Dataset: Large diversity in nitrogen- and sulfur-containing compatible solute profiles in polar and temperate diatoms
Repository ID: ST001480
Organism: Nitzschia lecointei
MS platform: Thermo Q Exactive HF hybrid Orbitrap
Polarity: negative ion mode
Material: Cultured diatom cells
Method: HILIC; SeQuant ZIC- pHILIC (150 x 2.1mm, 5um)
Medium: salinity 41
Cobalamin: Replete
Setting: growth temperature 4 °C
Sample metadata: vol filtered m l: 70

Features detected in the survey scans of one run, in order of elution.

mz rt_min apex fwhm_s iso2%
117.018 20.60 1.6e5 14 -
88.003 20.60 1.3e5 11 -
112.998 20.60 1.1e5 6 -
60.869 20.61 5.9e5 13 -
351.188 20.61 1.9e5 35 -
165.078 20.61 1.5e5 6 -
128.034 20.61 1.3e5 7 -
362.855 20.61 1.3e5 13 -
388.834 20.64 1.3e5 11 -
165.040 20.64 1.1e5 24 -
98.035 20.66 1.8e5 7 -
174.067 20.66 1.5e5 7 -
228.089 20.66 1.5e5 8 -
135.030 20.66 1.5e5 14 -
148.952 20.66 1.5e5 7 -
324.854 20.66 1.4e5 7 -
94.992 20.66 1.3e5 7 -
151.062 20.67 1.2e5 10 -
61.027 20.69 3.2e5 8 -
60.957 20.69 2.6e5 7 -
196.935 20.69 2.3e5 21 -
89.013 20.69 1.7e5 11 -
129.055 20.69 1.4e5 6 -
87.044 20.69 1.4e5 21 -
213.088 20.69 1.2e5 6 -
141.001 20.71 1.4e5 21 -
322.863 20.72 1.8e5 56 -
285.879 20.74 1.9e5 59 -
138.019 20.74 1.3e5 9 -
61.027 20.75 3.5e5 19 -
60.973 20.75 1.6e5 12 -
91.021 20.75 1.4e5 42 -
143.107 20.77 1.4e5 28 -
166.957 20.77 1.4e5 17 -
185.083 20.77 1.1e5 7 -
158.046 20.80 1.9e5 6 -
130.040 20.82 7.1e5 7 -
175.062 20.82 6.8e5 4 -
189.078 20.82 4.1e5 34 -
147.067 20.82 3.4e5 23 -
61.036 20.82 3.3e5 56 -
255.901 20.82 2.4e5 24 -
305.875 20.82 2.1e5 15 -
224.906 20.82 1.9e5 78 -
112.998 20.82 1.3e5 21 -
88.003 20.82 1.2e5 10 -
364.847 20.82 1.0e5 10 -
128.034 20.83 1.6e5 32 -
335.852 20.83 1.2e5 11 -
61.003 20.85 2.9e5 8 -
227.533 20.87 2.2e5 38 -
108.039 20.88 1.4e5 32 -
171.011 20.90 1.2e5 23 -
362.855 20.91 1.8e5 17 -
116.958 20.91 8.5e4 6 -
172.062 20.93 3.3e5 14 -
203.094 20.93 1.6e5 6 -
95.979 20.93 1.3e5 33 -
160.062 20.93 1.3e5 15 -
204.089 20.93 1.1e5 18 -
148.952 20.93 1.1e5 7 -
61.017 20.95 3.3e5 17 -
410.825 20.95 1.1e5 6 -
210.078 20.96 1.8e5 7 -
330.210 20.96 1.8e5 29 -
64.000 20.96 1.7e5 41 -
193.073 20.96 1.7e5 33 -
104.024 20.96 1.4e5 12 -
113.023 20.96 9.8e4 13 -
214.082 20.98 1.1e5 7 -
144.056 20.99 2.8e5 16 -
173.083 20.99 2.1e5 15 -
134.071 20.99 2.1e5 95 -
176.046 20.99 1.9e5 13 -
142.040 20.99 1.1e5 10 -
171.067 21.01 6.0e5 20 -
162.067 21.01 5.3e5 38 -
160.051 21.01 4.1e5 14 -
60.957 21.01 3.4e5 42 -
173.046 21.01 3.0e5 14 -
61.004 21.01 2.2e5 7 -
185.083 21.01 1.5e5 18 -
92.032 21.01 9.0e4 7 -
165.078 21.02 1.7e5 12 -
206.163 21.02 9.8e4 12 -
228.089 21.04 1.6e5 16 -
183.067 21.04 1.2e5 8 -
141.030 21.04 1.1e5 22 -
84.027 21.04 1.1e5 6 -
147.030 21.04 1.1e5 14 -
230.104 21.04 1.0e5 8 -
305.875 21.06 2.1e5 27 -
98.955 21.06 1.3e5 7 -
278.882 21.06 1.1e5 8 -
90.009 21.07 6.3e5 4 -
133.040 21.07 3.3e5 13 -
258.882 21.07 2.1e5 24 -
151.051 21.07 1.9e5 17 -
200.057 21.07 1.9e5 19 -
156.056 21.07 1.7e5 8 -
158.035 21.07 1.7e5 7 -
61.010 21.07 1.7e5 9 -
115.029 21.07 1.6e5 7 -
164.082 21.07 1.6e5 14 -
135.067 21.07 1.6e5 11 -
184.062 21.07 1.5e5 22 -
135.019 21.07 1.3e5 12 -
199.062 21.07 1.3e5 10 -
133.051 21.09 5.9e5 48 -
107.043 21.09 5.6e5 13 -
175.062 21.09 5.6e5 13 -
138.066 21.09 3.0e5 18 -
166.061 21.09 2.6e5 15 -
98.035 21.09 2.4e5 29 -
76.987 21.09 2.3e5 32 -
94.003 21.09 1.5e5 7 -
172.916 21.10 1.4e5 24 -
262.908 21.12 4.4e5 117 -
80.011 21.12 1.5e5 16 -
308.883 21.12 1.5e5 8 -
172.957 21.13 1.2e5 20 -
141.001 21.13 1.1e5 9 -
72.992 21.15 2.3e5 29 -
338.861 21.17 1.2e5 9 -
67.029 21.18 2.4e5 36 -
388.834 21.18 1.9e5 19 -
112.039 21.18 1.4e5 9 -
152.917 21.18 1.2e5 13 -
330.210 21.21 1.5e5 14 -
296.874 21.21 1.1e5 9 -
61.027 21.23 2.9e5 18 -
166.054 21.23 1.6e5 36 -
316.870 21.23 1.5e5 9 -
191.019 21.25 1.6e5 32 -
238.889 21.28 2.8e5 23 -
362.855 21.28 1.5e5 11 -
337.907 21.28 9.3e4 12 -
118.040 21.29 6.9e5 12 -
157.051 21.29 6.1e5 4 -
90.009 21.29 4.1e5 5 -
186.078 21.29 3.9e5 6 -
101.060 21.29 1.6e5 40 -
107.037 21.29 1.6e5 4 -
228.089 21.29 1.3e5 16 -
187.062 21.31 4.2e5 6 -
216.089 21.31 2.9e5 11 -
188.057 21.31 2.4e5 18 -
158.934 21.31 2.2e5 118 -
184.062 21.31 1.6e5 12 -
141.001 21.31 9.7e4 10 -
158.035 21.31 9.4e4 9 -
369.852 21.32 1.4e5 8 -
94.004 21.34 1.8e5 9 -
61.027 21.36 2.8e5 5 -
60.980 21.36 1.9e5 9 -
227.530 21.37 2.2e5 74 -
92.049 21.37 1.9e5 56 -
260.880 21.37 1.3e5 15 -
160.949 21.37 1.2e5 11 -
232.896 21.37 8.6e4 7 -
191.093 21.39 1.7e5 33 -
94.992 21.39 1.6e5 42 -
129.091 21.39 1.5e5 20 -
177.041 21.39 1.2e5 9 -
344.853 21.41 2.5e5 14 -
178.933 21.41 1.8e5 19 -
115.075 21.41 1.6e5 136 -
102.055 21.41 1.1e5 16 -
310.878 21.42 2.0e5 10 -
138.019 21.42 1.4e5 9 -
183.067 21.42 9.5e4 8 -
328.880 21.44 3.1e5 54 -
214.081 21.44 2.2e5 9 -
107.037 21.44 1.5e5 8 -
144.975 21.44 1.3e5 9 -
100.985 21.45 5.8e5 36 -
288.887 21.45 3.1e5 8 -
308.883 21.45 1.9e5 10 -
61.009 21.45 1.4e5 8 -
114.055 21.45 9.8e4 10 -
61.027 21.47 3.3e5 5 -
61.005 21.47 2.1e5 11 -
80.011 21.47 2.0e5 20 -
162.959 21.48 5.5e5 49 -
204.913 21.48 3.1e5 16 -
296.874 21.48 2.0e5 9 -
366.844 21.48 2.0e5 7 -
244.906 21.50 2.9e5 17 -
394.851 21.50 2.6e5 14 -
116.959 21.50 2.5e5 5 -
278.882 21.50 2.2e5 20 -
294.904 21.50 2.0e5 24 -
227.531 21.50 1.8e5 8 -
416.843 21.50 1.2e5 8 -
164.082 21.50 1.1e5 8 -
130.040 21.52 7.2e5 13 -
135.055 21.52 2.7e5 25 -
110.043 21.52 2.2e5 12 -
161.083 21.52 1.2e5 10 -
91.012 21.55 1.1e5 4 -
174.041 21.55 9.0e4 4 -
133.040 21.56 3.8e5 6 -
203.057 21.56 2.0e5 5 -
190.062 21.56 1.9e5 4 -
219.052 21.56 1.5e5 4 -
218.068 21.56 1.4e5 5 -
217.073 21.56 1.3e5 4 -
